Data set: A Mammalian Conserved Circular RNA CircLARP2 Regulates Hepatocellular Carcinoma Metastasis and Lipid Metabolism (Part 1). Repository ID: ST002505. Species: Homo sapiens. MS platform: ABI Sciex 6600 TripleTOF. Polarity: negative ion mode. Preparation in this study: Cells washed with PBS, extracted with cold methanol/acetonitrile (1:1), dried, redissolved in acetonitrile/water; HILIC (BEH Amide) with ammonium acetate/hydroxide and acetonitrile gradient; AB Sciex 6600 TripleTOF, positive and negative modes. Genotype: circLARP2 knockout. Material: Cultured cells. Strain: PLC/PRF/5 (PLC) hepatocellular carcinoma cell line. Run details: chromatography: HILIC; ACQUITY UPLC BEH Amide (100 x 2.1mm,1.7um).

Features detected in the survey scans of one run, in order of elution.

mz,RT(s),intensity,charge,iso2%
963.6387,794,1.5e5,-,-
823.6490,794,1.5e5,-,-
811.6739,795,9.1e5,1,19
866.5921,795,6.3e5,1,13
1140.7046,795,3.3e5,1,-
994.7032,795,2.7e5,-,-
709.6237,795,1.7e5,-,-
703.6024,795,1.4e5,1,-
794.6101,795,1.2e5,1,-
1088.6874,795,1.1e5,-,-
779.5710,795,1.0e5,-,-
890.6678,796,7.3e5,1,19
1007.6716,796,3.4e5,1,-
990.7511,796,3.1e5,1,-
1104.7434,796,2.4e5,1,-
934.5810,796,1.4e5,1,-
988.6669,796,1.3e5,-,-
1026.7132,796,1.3e5,1,-
946.6948,796,1.1e5,-,-
1075.6577,796,1.1e5,-,-
694.6019,796,1.0e5,-,-
900.6740,797,1.1e6,-,-
1247.8407,797,6.5e5,1,30
1001.6545,797,1.8e5,1,-
938.6456,797,1.5e5,-,-
810.6406,797,1.4e5,-,-
697.5448,797,1.4e5,1,-
1315.8273,797,1.1e5,1,-
874.6599,798,6.8e5,1,17
912.6319,798,4.2e5,-,-
1201.8355,798,3.4e5,1,20
784.6254,798,3.3e5,-,-
836.5841,798,2.6e5,1,-
1673.3741,798,2.1e5,-,-
783.6133,798,1.0e5,-,-
877.7059,799,6.1e5,1,14
929.6419,799,2.4e5,1,-
885.7108,799,2.2e5,1,-
846.1454,799,1.5e5,-,-
1655.3554,799,1.3e5,1,66
997.6277,799,1.3e5,1,-
1645.3278,799,1.2e5,-,-
1112.6156,799,1.0e5,-,-
835.6504,800,7.8e5,1,40
1646.3577,800,7.7e5,1,58
975.6376,800,7.0e5,1,19
894.6625,800,4.9e5,1,-
1714.3429,800,3.9e5,1,54
903.6384,800,3.9e5,1,31
862.6695,800,3.8e5,1,-
1050.6454,800,2.7e5,1,-
1168.7999,800,1.5e5,1,-
1043.6258,801,3.5e5,1,30
959.6602,801,2.2e5,1,34
858.6271,801,2.0e5,-,-
898.5987,801,1.8e5,1,36
1244.8111,801,1.8e5,1,-
990.6027,801,1.4e5,1,-
971.6233,801,1.3e5,-,-
1426.7918,801,1.2e5,-,-
1782.3321,801,1.2e5,1,69
861.6424,801,9.6e4,-,-
1305.7813,802,1.9e5,1,-
1351.7828,802,1.8e5,1,-
1279.7830,802,1.4e5,1,-
1049.6424,803,3.8e5,-,-
1160.8068,803,2.3e5,1,38
716.6234,803,1.9e5,-,-
1111.6127,803,1.6e5,-,-
1238.8168,803,1.5e5,1,-
864.6742,803,1.2e5,1,-
714.6289,803,1.1e5,1,-
1373.7668,803,1.1e5,1,-
1211.7962,804,5.1e5,1,68
1357.8000,804,4.7e5,1,40
1243.8063,804,2.1e5,-,-
888.6324,804,1.7e5,1,-
1117.6297,804,1.6e5,1,-
1425.7884,804,1.4e5,-,-
848.5843,804,1.4e5,-,-
311.1698,804,1.3e5,-,-
708.6022,804,1.0e5,-,-
780.5943,806,8.0e5,1,-
1274.8008,806,3.0e5,1,28
833.6152,806,2.0e5,1,-
871.6582,806,1.9e5,-,-
813.6675,806,1.5e5,1,-
760.6264,806,1.4e5,1,-
650.6117,806,1.2e5,-,-
206.9729,807,9.2e5,-,-
620.6012,807,4.2e5,1,-
656.5789,807,3.7e5,-,-
683.5985,807,2.8e5,1,-
734.5945,807,2.2e5,1,-
948.7111,807,1.4e5,1,-
696.6183,808,6.7e5,1,12
657.5816,808,6.4e5,1,11
256.9559,808,2.6e5,-,-
771.6115,808,1.1e5,-,-
873.6783,809,8.9e5,-,-
810.6857,809,8.6e5,1,-
594.5852,809,6.4e5,1,-
1197.7888,809,5.9e5,1,23
1310.7562,809,5.1e5,1,31
1264.7566,809,5.0e5,1,50
924.6781,809,5.0e5,-,-
630.5622,809,4.4e5,1,27
708.5772,809,3.4e5,1,-
988.7023,809,2.2e5,1,-
705.5783,809,1.1e5,-,-
1233.7064,809,1.1e5,1,-
1202.7798,810,4.6e5,1,28
1238.7559,810,4.4e5,1,65
1384.7609,810,3.9e5,1,39
1332.7399,810,3.7e5,1,42
874.6932,810,3.1e5,1,34
1270.7689,810,2.5e5,1,40
1378.7457,810,2.3e5,1,37
654.5838,810,1.8e5,1,-
1400.7264,810,1.6e5,1,49
1306.7417,810,1.6e5,1,50
890.6983,810,1.4e5,1,-
627.5627,810,1.3e5,-,-
893.6717,810,1.2e5,-,-
1338.7555,810,1.2e5,1,-
914.6499,811,6.8e5,1,18
727.6240,811,4.1e5,1,-
778.6212,811,3.7e5,1,-
1385.8932,811,3.3e5,1,36
822.6506,811,2.8e5,1,-
848.6210,811,2.4e5,1,-
1452.7480,811,1.8e5,-,-
941.6680,811,1.3e5,-,-
230.9563,811,1.2e5,-,-
664.6278,812,1.2e6,1,11
784.6704,812,6.7e5,-,-
700.6050,812,6.0e5,1,39
898.6620,812,3.0e5,1,-
786.6430,812,2.6e5,1,21
982.6365,812,2.5e5,1,-
754.6596,812,1.7e5,1,-
1453.8797,812,1.4e5,1,-
976.6201,812,1.1e5,-,-
922.6965,813,7.9e5,1,-
760.5150,813,2.8e5,1,-
964.6629,813,2.0e5,1,-
1050.6287,813,1.3e5,1,-
1008.6570,813,1.1e5,-,-
806.5850,813,1.0e5,-,-
695.5974,814,1.2e6,1,10
242.9442,814,1.0e6,-,-
746.5951,814,8.7e5,1,9
962.6899,814,4.7e5,1,-
722.6338,814,3.7e5,1,-
792.5821,814,2.3e5,1,-
717.6184,814,1.5e5,1,-
872.5707,814,1.4e5,1,-
306.9203,814,1.2e5,-,-
248.9614,815,8.1e5,-,-
684.6181,815,8.0e5,1,12
304.9151,815,3.8e5,-,-
384.9368,815,2.8e5,-,-
638.6131,815,2.8e5,1,-
446.9074,815,1.9e5,-,-
940.6632,815,1.8e5,-,-
226.9666,815,1.6e5,-,-
691.5558,815,1.5e5,1,-
288.9376,815,1.4e5,-,-
674.5885,815,1.3e5,-,-
238.9324,815,1.2e5,-,-
880.6085,815,1.0e5,1,-
440.8903,815,9.8e4,-,-
310.9322,816,6.2e5,-,-
316.9490,816,5.6e5,-,-
378.9198,816,4.6e5,-,-
812.6214,816,3.7e5,1,-
1006.7441,816,3.5e5,1,-
960.5570,816,3.4e5,1,-
936.6795,816,3.1e5,1,-
203.0603,816,3.1e5,-,-
660.5965,816,3.0e5,1,-
898.6939,816,2.3e5,-,-
325.1856,816,1.4e5,-,-
798.5667,816,1.4e5,1,-
452.9246,816,1.3e5,-,-
372.9028,816,1.1e5,-,-
960.7407,816,1.1e5,1,-
514.8952,816,1.1e5,-,-
294.9544,816,1.0e5,-,-
872.6775,817,1.2e6,-,-
866.6684,817,1.2e6,1,-
730.5788,817,8.5e5,1,-
892.5695,817,6.8e5,1,16
822.6874,817,4.5e5,1,-
850.5977,817,3.3e5,1,15
662.6123,817,3.0e5,1,-
886.5530,817,3.0e5,1,-
708.6178,817,2.9e5,1,-
954.5410,817,2.2e5,1,-
814.5524,817,2.0e5,1,37
